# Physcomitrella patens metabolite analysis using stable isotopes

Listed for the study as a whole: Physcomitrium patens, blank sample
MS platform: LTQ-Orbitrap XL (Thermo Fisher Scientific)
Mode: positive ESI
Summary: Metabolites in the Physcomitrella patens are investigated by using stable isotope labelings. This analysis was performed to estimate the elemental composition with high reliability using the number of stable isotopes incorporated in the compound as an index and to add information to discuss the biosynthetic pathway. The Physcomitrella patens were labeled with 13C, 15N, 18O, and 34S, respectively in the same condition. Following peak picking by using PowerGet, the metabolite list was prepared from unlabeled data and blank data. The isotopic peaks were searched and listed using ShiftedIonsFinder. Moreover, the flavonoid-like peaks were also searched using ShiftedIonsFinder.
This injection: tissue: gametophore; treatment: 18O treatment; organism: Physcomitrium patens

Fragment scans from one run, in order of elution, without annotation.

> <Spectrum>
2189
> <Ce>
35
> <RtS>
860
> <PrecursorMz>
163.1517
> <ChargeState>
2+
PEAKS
252.228 , 100
224.176 , 69
59.169 , 59
58.160 , 36
266.230 , 33
60.172 , 20
253.238 , 18
267.237 , 16
225.258 , 11
107.040 , 10
182.264 , 9
268.185 , 6
211.225 , 5
133.694 , 4
END

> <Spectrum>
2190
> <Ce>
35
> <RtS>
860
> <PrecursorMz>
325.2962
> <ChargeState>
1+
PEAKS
267.303 , 100
266.183 , 83
210.176 , 35
211.211 , 28
239.264 , 7
END

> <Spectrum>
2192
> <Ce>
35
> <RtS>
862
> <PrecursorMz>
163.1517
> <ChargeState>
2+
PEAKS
252.202 , 100
224.178 , 71
59.189 , 62
58.149 , 41
107.155 , 38
266.234 , 32
60.259 , 20
253.260 , 16
267.181 , 15
89.177 , 11
182.296 , 11
225.246 , 9
268.253 , 8
133.707 , 7
END

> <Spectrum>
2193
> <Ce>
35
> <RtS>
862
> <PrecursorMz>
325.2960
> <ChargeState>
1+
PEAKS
266.209 , 100
210.208 , 32
238.260 , 10
END

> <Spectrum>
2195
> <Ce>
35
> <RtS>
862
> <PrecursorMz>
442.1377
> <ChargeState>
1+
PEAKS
194.069 , 100
424.056 , 29
177.045 , 26
388.060 , 12
405.972 , 11
236.154 , 3
284.121 , 2
END

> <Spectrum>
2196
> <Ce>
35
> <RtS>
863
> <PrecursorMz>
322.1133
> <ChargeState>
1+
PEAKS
304.723 , 100
286.826 , 12
143.125 , 11
269.098 , 3
250.977 , 2
END

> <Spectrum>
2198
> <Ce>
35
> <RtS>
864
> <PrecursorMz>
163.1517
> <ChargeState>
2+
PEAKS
252.206 , 100
107.118 , 70
59.180 , 60
224.172 , 58
58.175 , 45
266.252 , 37
89.179 , 26
60.167 , 21
267.268 , 20
253.312 , 18
225.214 , 13
182.272 , 10
133.486 , 8
135.027 , 7
END

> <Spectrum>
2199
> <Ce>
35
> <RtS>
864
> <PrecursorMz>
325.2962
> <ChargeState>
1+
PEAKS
266.217 , 100
210.212 , 33
END

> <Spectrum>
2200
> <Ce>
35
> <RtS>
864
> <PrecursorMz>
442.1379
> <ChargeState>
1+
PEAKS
194.166 , 100
424.070 , 29
177.087 , 28
388.126 , 13
406.086 , 12
236.168 , 3
END

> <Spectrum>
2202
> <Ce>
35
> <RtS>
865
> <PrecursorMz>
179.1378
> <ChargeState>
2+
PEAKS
286.222 , 100
170.722 , 50
155.247 , 38
72.154 , 31
270.278 , 11
161.093 , 11
298.166 , 6
269.059 , 6
287.152 , 6
149.683 , 6
138.112 , 5
151.147 , 5
222.252 , 5
107.100 , 4
END

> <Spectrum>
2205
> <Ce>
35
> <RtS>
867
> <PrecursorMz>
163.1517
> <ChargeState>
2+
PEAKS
252.170 , 100
107.070 , 66
224.276 , 59
59.175 , 46
58.143 , 34
266.175 , 33
60.176 , 18
89.099 , 18
267.173 , 12
135.055 , 11
253.301 , 7
145.080 , 7
182.218 , 6
101.092 , 6
END

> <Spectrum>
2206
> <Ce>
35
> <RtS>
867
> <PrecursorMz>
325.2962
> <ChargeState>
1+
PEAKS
266.174 , 100
210.218 , 33
238.232 , 9
END

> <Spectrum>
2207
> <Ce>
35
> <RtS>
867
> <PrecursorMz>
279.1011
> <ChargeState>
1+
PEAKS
150.029 , 100
133.086 , 19
262.182 , 8
104.087 , 7
204.830 , 5
261.200 , 4
237.996 , 4
END

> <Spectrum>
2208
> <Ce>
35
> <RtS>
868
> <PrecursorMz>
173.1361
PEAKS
132.028 , 100
155.138 , 26
77.101 , 8
144.023 , 6
142.999 , 5
127.044 , 5
122.831 , 3
149.889 , 3
75.108 , 3
89.125 , 2
END

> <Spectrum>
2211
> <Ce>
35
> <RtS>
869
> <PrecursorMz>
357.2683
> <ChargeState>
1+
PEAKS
298.192 , 100
228.152 , 59
270.186 , 9
END

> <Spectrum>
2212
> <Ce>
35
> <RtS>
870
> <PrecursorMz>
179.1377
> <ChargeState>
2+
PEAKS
286.219 , 100
155.220 , 35
72.176 , 33
170.720 , 11
270.263 , 11
161.228 , 6
298.216 , 5
287.305 , 4
59.155 , 3
222.185 , 3
58.176 , 3
60.181 , 3
238.173 , 2
151.107 , 2
END

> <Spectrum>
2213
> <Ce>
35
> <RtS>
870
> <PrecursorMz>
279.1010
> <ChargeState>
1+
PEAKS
150.020 , 100
133.057 , 18
262.186 , 9
237.827 , 8
204.970 , 7
104.042 , 6
261.080 , 6
201.070 , 2
221.208 , 2
END

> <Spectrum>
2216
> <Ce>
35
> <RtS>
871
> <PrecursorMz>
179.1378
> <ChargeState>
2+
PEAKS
286.205 , 100
155.218 , 51
72.185 , 36
136.990 , 21
287.201 , 15
170.770 , 14
161.120 , 11
270.269 , 10
88.182 , 10
151.063 , 7
138.155 , 6
288.214 , 6
298.200 , 5
222.218 , 5
END

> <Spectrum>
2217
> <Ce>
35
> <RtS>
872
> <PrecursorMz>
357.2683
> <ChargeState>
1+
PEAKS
298.182 , 100
228.158 , 52
270.319 , 10
END

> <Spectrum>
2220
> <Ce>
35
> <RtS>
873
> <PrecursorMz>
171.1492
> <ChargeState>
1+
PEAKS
153.153 , 100
149.868 , 69
130.069 , 19
143.086 , 15
113.138 , 10
111.006 , 9
155.956 , 5
147.976 , 4
151.046 , 3
END

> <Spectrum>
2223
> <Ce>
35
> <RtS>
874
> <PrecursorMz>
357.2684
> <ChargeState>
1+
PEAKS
298.203 , 100
228.213 , 52
270.221 , 9
END

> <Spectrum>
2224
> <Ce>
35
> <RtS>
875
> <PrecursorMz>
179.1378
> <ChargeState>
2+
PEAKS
286.201 , 100
72.155 , 41
155.205 , 34
170.713 , 33
161.125 , 18
287.317 , 12
270.199 , 11
151.071 , 10
138.014 , 6
133.080 , 6
137.245 , 5
269.173 , 5
298.230 , 5
107.167 , 5
END

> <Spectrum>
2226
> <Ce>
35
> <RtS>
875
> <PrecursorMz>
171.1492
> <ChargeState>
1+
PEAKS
153.140 , 100
129.843 , 40
139.183 , 30
73.089 , 27
143.141 , 17
126.130 , 11
150.826 , 7
153.993 , 6
92.128 , 6
125.152 , 5
140.919 , 4
END

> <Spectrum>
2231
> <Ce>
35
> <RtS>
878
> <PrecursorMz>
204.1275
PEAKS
162.990 , 100
180.894 , 26
186.043 , 3
176.026 , 2
END

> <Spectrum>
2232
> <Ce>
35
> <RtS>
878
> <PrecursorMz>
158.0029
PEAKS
117.057 , 100
107.053 , 30
END

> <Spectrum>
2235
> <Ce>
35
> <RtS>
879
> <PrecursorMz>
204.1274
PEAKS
163.035 , 100
180.998 , 26
185.889 , 4
187.009 , 3
END

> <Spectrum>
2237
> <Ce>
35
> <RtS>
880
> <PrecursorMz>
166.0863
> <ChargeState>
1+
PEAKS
120.115 , 100
149.112 , 5
END

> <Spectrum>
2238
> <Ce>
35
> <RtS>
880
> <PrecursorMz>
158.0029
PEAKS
116.988 , 100
107.041 , 28
140.083 , 4
END

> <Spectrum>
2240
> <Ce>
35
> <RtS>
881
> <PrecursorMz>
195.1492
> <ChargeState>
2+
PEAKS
302.231 , 100
107.190 , 63
224.120 , 47
330.238 , 39
126.198 , 23
165.241 , 22
303.218 , 17
58.196 , 17
59.216 , 16
60.202 , 15
138.062 , 15
329.318 , 15
232.203 , 13
331.195 , 13
END

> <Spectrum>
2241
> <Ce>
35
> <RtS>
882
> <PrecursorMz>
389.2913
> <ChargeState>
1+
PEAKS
330.189 , 100
260.184 , 60
302.251 , 13
END

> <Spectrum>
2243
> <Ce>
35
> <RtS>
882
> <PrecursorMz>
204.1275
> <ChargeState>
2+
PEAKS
174.674 , 100
163.056 , 17
172.251 , 9
348.241 , 7
180.876 , 5
320.188 , 3
288.232 , 2
END

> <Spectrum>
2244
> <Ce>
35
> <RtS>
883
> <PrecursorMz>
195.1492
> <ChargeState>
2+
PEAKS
302.215 , 100
107.084 , 66
224.234 , 54
330.184 , 42
126.231 , 23
303.246 , 22
59.190 , 15
58.196 , 13
232.148 , 12
331.299 , 12
60.187 , 12
138.034 , 8
225.296 , 7
316.178 , 7
END

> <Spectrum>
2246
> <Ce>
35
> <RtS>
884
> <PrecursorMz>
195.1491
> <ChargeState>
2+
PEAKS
302.250 , 100
107.086 , 59
330.113 , 47
224.162 , 46
126.135 , 23
58.157 , 19
303.259 , 16
331.245 , 14
232.236 , 13
59.188 , 12
60.173 , 11
225.254 , 8
316.336 , 7
165.408 , 6
END

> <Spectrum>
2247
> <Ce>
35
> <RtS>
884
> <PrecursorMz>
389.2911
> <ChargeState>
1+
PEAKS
330.158 , 100
260.140 , 67
302.262 , 14
END

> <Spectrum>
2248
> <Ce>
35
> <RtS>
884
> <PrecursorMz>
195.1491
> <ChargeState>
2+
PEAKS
302.150 , 100
107.103 , 64
224.181 , 50
330.278 , 46
126.147 , 23
303.262 , 20
59.139 , 14
58.161 , 14
331.252 , 13
60.154 , 13
232.238 , 12
318.248 , 7
316.281 , 7
260.100 , 6
END

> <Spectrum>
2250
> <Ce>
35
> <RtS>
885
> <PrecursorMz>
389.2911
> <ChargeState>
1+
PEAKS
330.217 , 100
260.188 , 57
302.301 , 11
331.172 , 10
261.211 , 5
END

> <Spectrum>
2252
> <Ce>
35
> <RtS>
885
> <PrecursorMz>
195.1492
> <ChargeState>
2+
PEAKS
302.194 , 100
107.080 , 56
224.184 , 50
330.205 , 42
126.140 , 24
303.252 , 22
58.143 , 15
232.140 , 13
331.326 , 13
59.221 , 13
60.200 , 12
332.219 , 7
316.272 , 6
225.272 , 6
END

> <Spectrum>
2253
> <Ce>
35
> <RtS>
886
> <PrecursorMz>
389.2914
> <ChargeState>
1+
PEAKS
330.150 , 100
260.143 , 63
302.291 , 13
END

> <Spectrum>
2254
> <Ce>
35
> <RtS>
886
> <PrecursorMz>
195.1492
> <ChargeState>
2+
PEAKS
302.194 , 100
107.094 , 64
224.180 , 49
330.306 , 41
126.187 , 22
303.196 , 21
331.261 , 14
59.205 , 14
58.144 , 14
232.137 , 13
60.198 , 12
316.239 , 10
225.246 , 9
318.261 , 6
END

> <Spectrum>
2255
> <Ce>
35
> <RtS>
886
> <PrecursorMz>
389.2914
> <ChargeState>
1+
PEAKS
330.203 , 100
260.223 , 63
331.225 , 20
302.250 , 13
261.211 , 9
303.375 , 3
END

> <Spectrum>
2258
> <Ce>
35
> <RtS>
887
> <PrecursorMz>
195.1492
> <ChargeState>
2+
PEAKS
302.199 , 100
107.079 , 60
224.202 , 51
330.223 , 42
126.232 , 22
303.321 , 19
59.180 , 15
58.161 , 14
60.207 , 13
331.245 , 13
232.120 , 12
316.262 , 7
332.317 , 6
225.252 , 6
END

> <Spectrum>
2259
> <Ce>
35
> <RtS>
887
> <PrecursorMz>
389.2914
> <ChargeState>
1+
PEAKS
330.187 , 100
260.127 , 62
302.359 , 13
END

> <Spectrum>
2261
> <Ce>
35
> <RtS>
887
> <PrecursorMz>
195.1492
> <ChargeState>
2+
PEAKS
302.252 , 100
107.091 , 60
224.171 , 50
330.243 , 42
126.136 , 19
303.204 , 18
59.193 , 16
331.257 , 15
232.166 , 14
58.175 , 13
60.173 , 12
316.222 , 11
332.231 , 7
225.231 , 6
END

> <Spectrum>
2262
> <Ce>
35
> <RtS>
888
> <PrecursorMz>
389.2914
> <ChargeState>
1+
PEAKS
330.183 , 100
260.235 , 62
302.281 , 12
331.222 , 10
261.257 , 5
END

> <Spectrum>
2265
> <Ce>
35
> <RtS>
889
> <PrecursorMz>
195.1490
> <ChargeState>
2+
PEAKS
302.186 , 100
107.120 , 58
224.156 , 53
330.236 , 39
126.164 , 20
59.172 , 14
232.156 , 13
58.185 , 13
60.192 , 12
303.299 , 10
331.243 , 9
316.133 , 9
165.487 , 6
329.467 , 6
END

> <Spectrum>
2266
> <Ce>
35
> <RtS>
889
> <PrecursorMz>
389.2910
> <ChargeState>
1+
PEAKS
330.208 , 100
260.151 , 65
302.233 , 14
END

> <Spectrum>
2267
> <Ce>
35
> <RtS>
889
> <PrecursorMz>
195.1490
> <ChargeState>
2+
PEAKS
302.201 , 100
107.080 , 62
224.204 , 54
330.241 , 53
303.169 , 24
126.203 , 20
331.221 , 16
232.151 , 15
58.154 , 14
59.215 , 13
60.191 , 12
316.216 , 9
225.209 , 9
318.228 , 7
END

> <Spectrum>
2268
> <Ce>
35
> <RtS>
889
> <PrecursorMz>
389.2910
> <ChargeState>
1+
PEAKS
330.202 , 100
260.192 , 65
331.211 , 17
302.292 , 13
261.239 , 8
303.379 , 2
END

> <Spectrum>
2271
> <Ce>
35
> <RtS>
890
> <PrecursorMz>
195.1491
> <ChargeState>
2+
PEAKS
302.229 , 100
107.155 , 66
330.178 , 54
224.191 , 50
126.255 , 21
59.193 , 15
58.164 , 14
232.241 , 14
60.215 , 12
303.160 , 11
331.229 , 11
316.223 , 8
318.291 , 6
217.146 , 6
END

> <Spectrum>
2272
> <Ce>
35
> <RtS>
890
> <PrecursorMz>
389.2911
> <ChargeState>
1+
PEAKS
330.173 , 100
260.141 , 62
302.238 , 12
END

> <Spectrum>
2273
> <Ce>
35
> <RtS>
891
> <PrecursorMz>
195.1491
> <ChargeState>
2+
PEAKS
302.180 , 100
107.106 , 55
224.198 , 44
330.247 , 40
126.163 , 19
303.201 , 18
331.246 , 14
232.151 , 12
58.187 , 12
59.199 , 12
60.278 , 10
316.297 , 7
225.214 , 6
217.259 , 5
END

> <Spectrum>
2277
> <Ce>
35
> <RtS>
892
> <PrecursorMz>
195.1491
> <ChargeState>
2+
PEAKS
302.243 , 100
107.088 , 58
224.176 , 45
330.205 , 43
126.147 , 20
58.171 , 14
232.222 , 13
59.168 , 12
60.216 , 12
331.255 , 11
303.308 , 8
316.214 , 7
318.276 , 5
217.215 , 5
END

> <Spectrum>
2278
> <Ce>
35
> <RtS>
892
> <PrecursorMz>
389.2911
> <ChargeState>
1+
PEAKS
330.205 , 100
260.173 , 61
302.301 , 12
END

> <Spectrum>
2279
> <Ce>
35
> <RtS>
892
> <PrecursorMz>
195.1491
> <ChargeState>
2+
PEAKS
302.210 , 100
107.071 , 53
224.141 , 46
330.236 , 39
126.216 , 18
303.266 , 18
331.220 , 14
58.177 , 13
59.152 , 12
60.180 , 11
232.188 , 11
316.207 , 7
318.245 , 5
332.170 , 5
END

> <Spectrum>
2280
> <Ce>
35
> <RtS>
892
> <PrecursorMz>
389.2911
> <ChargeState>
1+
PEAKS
330.187 , 100
260.219 , 71
302.319 , 12
331.225 , 8
261.233 , 4
END

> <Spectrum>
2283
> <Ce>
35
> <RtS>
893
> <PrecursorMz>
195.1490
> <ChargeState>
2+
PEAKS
302.178 , 100
107.111 , 62
224.188 , 46
330.203 , 43
126.136 , 21
58.182 , 14
232.144 , 13
303.170 , 12
59.167 , 11
60.184 , 11
331.265 , 10
316.278 , 8
318.280 , 7
225.200 , 5
END

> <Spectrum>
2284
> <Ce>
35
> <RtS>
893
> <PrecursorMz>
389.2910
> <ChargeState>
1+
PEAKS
330.221 , 100
260.151 , 64
302.264 , 13
END

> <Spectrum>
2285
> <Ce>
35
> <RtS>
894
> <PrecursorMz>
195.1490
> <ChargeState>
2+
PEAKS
302.236 , 100
107.069 , 60
224.194 , 49
330.210 , 47
303.218 , 21
126.137 , 21
331.268 , 15
58.153 , 14
232.220 , 14
60.199 , 13
59.231 , 12
316.257 , 10
318.304 , 7
225.288 , 6
END

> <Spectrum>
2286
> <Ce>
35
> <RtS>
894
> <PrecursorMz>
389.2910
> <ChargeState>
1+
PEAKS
330.238 , 100
260.197 , 54
302.281 , 11
331.230 , 7
261.247 , 4
END

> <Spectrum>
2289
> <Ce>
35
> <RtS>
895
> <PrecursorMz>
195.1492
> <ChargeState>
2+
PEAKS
302.238 , 100
107.099 , 52
330.241 , 41
224.170 , 41
126.242 , 25
303.193 , 16
58.135 , 16
331.209 , 13
59.159 , 13
232.175 , 12
60.278 , 9
316.292 , 8
217.257 , 6
108.140 , 5
END
